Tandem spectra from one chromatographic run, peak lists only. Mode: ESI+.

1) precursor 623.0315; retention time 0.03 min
291.940 17
329.957 18
393.973 27
413.977 22
415.977 19
475.989 22
477.989 44
540.004 80
558.010 72
623.031 100

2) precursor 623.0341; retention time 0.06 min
353.950 20
393.973 32
413.973 27
415.969 19
455.985 31
475.994 34
477.984 57
540.006 100
558.016 36
623.030 95

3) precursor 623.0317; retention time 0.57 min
112.897 16
393.969 17
413.977 19
415.969 21
475.997 32
477.992 58
540.007 100
558.014 35
559.019 16
623.027 96

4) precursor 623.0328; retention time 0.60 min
190.983 13
274.929 11
393.969 14
413.974 12
455.990 28
476.987 13
477.994 24
478.988 13
540.006 65
623.030 100

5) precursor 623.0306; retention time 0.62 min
331.950 15
349.963 13
393.970 25
455.985 17
476.000 17
477.992 37
540.007 96
541.016 20
558.019 26
623.031 100

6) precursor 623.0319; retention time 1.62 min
287.949 14
331.948 15
351.959 14
475.989 19
477.991 18
478.997 17
540.008 100
541.008 22
558.021 42
623.031 78

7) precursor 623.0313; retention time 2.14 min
393.972 29
413.975 14
433.985 15
455.986 20
457.978 16
475.991 16
477.992 39
540.007 69
558.016 38
623.032 100

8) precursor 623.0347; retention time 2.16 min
331.950 35
393.968 23
413.975 30
415.980 27
477.988 26
540.004 93
541.009 27
558.013 39
559.013 23
623.033 100

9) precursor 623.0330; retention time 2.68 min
391.971 23
393.966 23
413.979 22
415.972 25
457.979 20
475.996 32
477.995 46
540.005 100
558.009 32
623.030 100

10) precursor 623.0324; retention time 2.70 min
99.990 26
291.944 23
393.975 26
455.984 31
457.982 23
475.990 35
477.991 62
540.003 71
558.013 66
623.032 100

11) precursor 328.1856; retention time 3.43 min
129.111 57
143.121 51
169.067 53
187.136 53
195.080 100
197.162 61
228.210 59
235.075 61
249.058 54
313.050 66

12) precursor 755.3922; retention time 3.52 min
86.095 15
184.107 28
212.104 80
229.153 65
248.093 15
260.086 16
394.201 16
423.230 17
440.249 100
738.374 20

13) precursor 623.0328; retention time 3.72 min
287.944 26
289.943 29
320.121 29
393.967 41
415.977 25
455.990 25
475.993 49
540.005 100
558.021 50
623.033 82

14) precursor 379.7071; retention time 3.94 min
130.997 13
133.085 17
141.104 24
143.090 13
156.138 41
171.112 17
183.151 100
217.134 21
303.172 15
362.131 13

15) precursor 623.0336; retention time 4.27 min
393.977 24
413.980 21
455.989 22
475.993 24
477.982 35
478.985 19
540.009 100
541.001 22
558.022 30
623.031 98

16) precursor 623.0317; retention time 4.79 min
201.125 46
333.948 40
398.149 33
404.037 35
455.984 66
477.985 55
540.008 92
541.007 33
558.021 100
623.035 84

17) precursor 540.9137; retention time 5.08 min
153.000 19
210.069 40
352.948 78
354.946 82
355.946 22
379.032 80
380.034 22
381.032 100
538.909 26
540.914 41

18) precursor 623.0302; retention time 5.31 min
287.953 26
331.955 26
393.972 35
415.981 29
455.984 45
475.992 35
477.991 27
540.012 100
558.018 35
623.031 82

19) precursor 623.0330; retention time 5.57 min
287.947 35
351.967 26
415.972 30
475.997 22
477.986 36
478.990 24
540.008 96
558.018 27
621.419 100
623.033 73

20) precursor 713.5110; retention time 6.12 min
219.172 6
262.251 6
271.162 6
282.278 39
283.284 10
297.293 9
299.306 100
300.308 26
437.191 10
533.245 6

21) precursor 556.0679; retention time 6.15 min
191.082 16
231.030 22
241.060 15
318.065 15
319.072 23
346.061 16
361.081 35
389.077 17
421.103 100
422.106 41

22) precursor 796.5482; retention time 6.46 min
139.107 38
232.124 35
339.225 37
437.179 35
460.953 43
488.175 52
661.637 36
792.638 39
795.030 36
796.547 100

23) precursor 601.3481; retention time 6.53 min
169.106 5
264.267 5
311.679 6
322.271 15
322.961 5
323.159 100
324.161 23
331.201 5
339.281 7
507.974 6

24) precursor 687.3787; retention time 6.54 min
90.063 12
121.101 11
161.006 12
335.155 28
353.165 17
354.163 17
409.187 100
410.196 13
413.250 11
549.481 16

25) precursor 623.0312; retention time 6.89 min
289.945 35
311.945 31
352.944 32
353.949 33
393.967 32
455.989 42
477.989 56
540.005 100
558.020 29
623.031 90

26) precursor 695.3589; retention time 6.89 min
84.080 11
169.015 10
184.075 11
215.103 10
233.104 10
256.126 9
367.271 11
525.228 100
526.227 18
695.361 27

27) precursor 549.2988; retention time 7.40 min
104.992 12
105.991 7
149.019 7
233.109 20
234.115 12
338.164 7
379.171 100
380.171 26
381.181 8
549.296 9

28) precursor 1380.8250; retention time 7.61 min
169.108 11
184.072 15
217.178 11
293.124 20
387.314 21
458.140 13
551.970 12
701.407 100
702.411 44
703.418 16

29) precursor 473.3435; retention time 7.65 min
107.087 13
124.123 17
145.049 11
210.058 15
245.103 11
285.195 10
307.176 10
411.109 10
419.918 11
473.344 100

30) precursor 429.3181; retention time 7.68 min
80.986 6
93.072 9
121.024 7
213.149 7
229.160 7
257.292 8
293.912 6
325.326 6
341.228 8
429.319 100

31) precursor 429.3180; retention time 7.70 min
95.083 9
123.119 7
160.018 8
192.136 9
215.127 10
237.167 8
274.844 8
327.075 11
369.155 8
429.317 100

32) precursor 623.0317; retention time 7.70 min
351.299 33
393.970 51
415.971 41
455.986 53
475.996 50
477.992 100
540.008 94
619.439 34
620.447 55
623.029 79

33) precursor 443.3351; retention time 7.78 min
107.063 19
119.084 14
149.097 17
151.079 18
188.091 14
283.267 19
300.289 14
340.316 33
441.229 16
443.332 100

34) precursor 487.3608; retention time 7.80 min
80.884 17
186.907 13
229.196 13
237.130 11
242.275 11
245.131 15
303.227 10
371.171 10
380.218 12
487.362 100

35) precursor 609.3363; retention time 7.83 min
89.060 14
104.993 10
125.068 13
131.115 11
203.098 10
312.283 10
379.170 15
534.158 10
575.376 11
609.340 100

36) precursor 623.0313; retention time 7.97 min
184.072 46
263.983 26
351.965 34
455.984 60
477.982 40
478.048 24
540.007 93
558.013 39
559.021 26
623.033 100

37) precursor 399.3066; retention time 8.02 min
95.085 14
147.048 17
153.089 18
173.113 17
198.095 11
210.046 11
283.262 13
285.106 11
397.297 15
399.308 100

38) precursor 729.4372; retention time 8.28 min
129.054 11
184.073 34
185.071 13
315.101 29
399.245 12
437.324 43
542.491 12
583.381 12
666.462 12
729.440 100

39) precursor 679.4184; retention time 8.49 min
197.075 7
354.257 6
415.164 7
440.200 6
495.266 7
551.337 8
607.382 12
620.547 6
676.368 6
679.419 100

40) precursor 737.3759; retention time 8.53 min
124.996 12
184.073 100
184.113 8
185.078 15
678.551 8
679.419 81
680.424 44
681.420 12
734.561 16
735.472 8

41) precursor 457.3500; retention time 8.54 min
123.027 8
140.991 8
207.138 7
213.070 6
234.977 6
256.266 7
259.202 8
418.322 8
453.785 7
457.349 100

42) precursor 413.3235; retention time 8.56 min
98.985 6
102.054 8
119.082 9
125.001 8
153.050 7
224.040 6
264.280 7
327.107 6
348.181 7
413.324 100

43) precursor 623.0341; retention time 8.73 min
165.941 18
351.296 19
354.311 17
415.974 23
475.990 27
477.998 46
540.009 100
558.023 24
620.381 17
623.041 62

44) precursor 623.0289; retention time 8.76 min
111.117 23
146.124 18
177.111 19
351.302 37
362.154 17
371.326 28
413.984 18
432.789 19
562.514 19
623.034 100

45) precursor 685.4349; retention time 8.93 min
113.134 11
184.072 19
240.238 12
242.292 12
245.225 12
512.312 11
607.427 16
608.431 13
629.388 11
685.432 100

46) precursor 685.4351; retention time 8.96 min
149.131 16
184.075 23
192.007 9
282.152 9
295.147 12
312.382 9
549.487 16
607.423 14
608.402 10
685.434 100

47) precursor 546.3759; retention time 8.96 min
233.149 15
237.127 13
277.123 12
293.204 13
305.179 13
322.138 13
377.270 14
433.261 12
434.248 35
546.375 100

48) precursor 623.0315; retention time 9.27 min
97.066 40
352.956 44
396.011 42
437.276 41
455.988 66
475.997 62
477.992 47
540.005 89
558.018 100
623.033 82

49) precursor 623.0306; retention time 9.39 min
102.089 29
115.087 36
243.212 29
264.270 47
280.156 28
334.941 32
393.973 33
477.988 40
540.018 77
623.031 100

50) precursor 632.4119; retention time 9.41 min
211.094 21
251.090 20
262.144 12
290.142 11
308.146 25
460.275 13
572.391 24
573.387 12
630.403 14
632.412 100

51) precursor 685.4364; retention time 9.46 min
133.094 13
177.116 25
264.296 14
296.179 14
396.208 18
416.227 15
547.482 17
549.492 13
608.405 18
685.435 100

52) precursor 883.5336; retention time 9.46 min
219.175 11
289.989 11
293.224 11
447.292 11
471.239 17
527.289 15
821.672 11
858.551 12
881.492 12
883.531 100

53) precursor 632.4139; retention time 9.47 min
139.034 16
211.096 25
264.271 13
293.171 14
460.270 15
518.279 15
572.392 38
573.419 14
630.396 20
632.412 100

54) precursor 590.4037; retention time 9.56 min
177.086 42
249.114 15
250.111 11
284.116 11
310.312 27
311.297 15
327.332 11
478.273 34
479.293 11
590.405 100

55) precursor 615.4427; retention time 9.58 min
118.086 13
210.807 13
284.148 13
284.167 16
326.130 13
427.229 13
502.336 15
517.010 13
613.412 21
615.443 100

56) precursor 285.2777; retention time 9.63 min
91.058 17
132.043 24
146.060 58
147.066 25
175.062 100
186.054 69
187.050 21
188.070 42
200.070 32
214.093 17

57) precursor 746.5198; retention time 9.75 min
117.089 25
175.134 29
184.073 90
215.144 27
331.240 27
603.531 44
604.533 27
605.554 100
606.557 41
744.589 23

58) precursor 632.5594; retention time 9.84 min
152.024 14
242.283 100
243.289 54
267.079 11
283.095 11
317.125 11
331.202 12
339.226 11
413.270 16
566.481 13

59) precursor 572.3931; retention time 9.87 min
177.088 20
202.119 22
248.088 14
248.129 22
266.140 26
331.235 13
400.245 16
460.262 37
512.369 18
572.392 100

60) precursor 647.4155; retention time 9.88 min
157.121 16
235.133 16
260.163 37
264.268 100
281.141 15
282.282 21
477.301 14
589.402 13
645.433 16
647.412 55

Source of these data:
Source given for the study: Homo sapiens
Acquired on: maXis
Study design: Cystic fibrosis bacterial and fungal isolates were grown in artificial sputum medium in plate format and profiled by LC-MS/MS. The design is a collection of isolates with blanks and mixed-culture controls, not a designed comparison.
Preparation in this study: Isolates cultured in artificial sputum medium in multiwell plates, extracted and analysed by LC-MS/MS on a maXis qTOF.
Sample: medium: artificial sputum medium; material: culture
Project: CF Strains ASM Media
Tags: Cystic Fibrosis, isolates, pathogen
Repository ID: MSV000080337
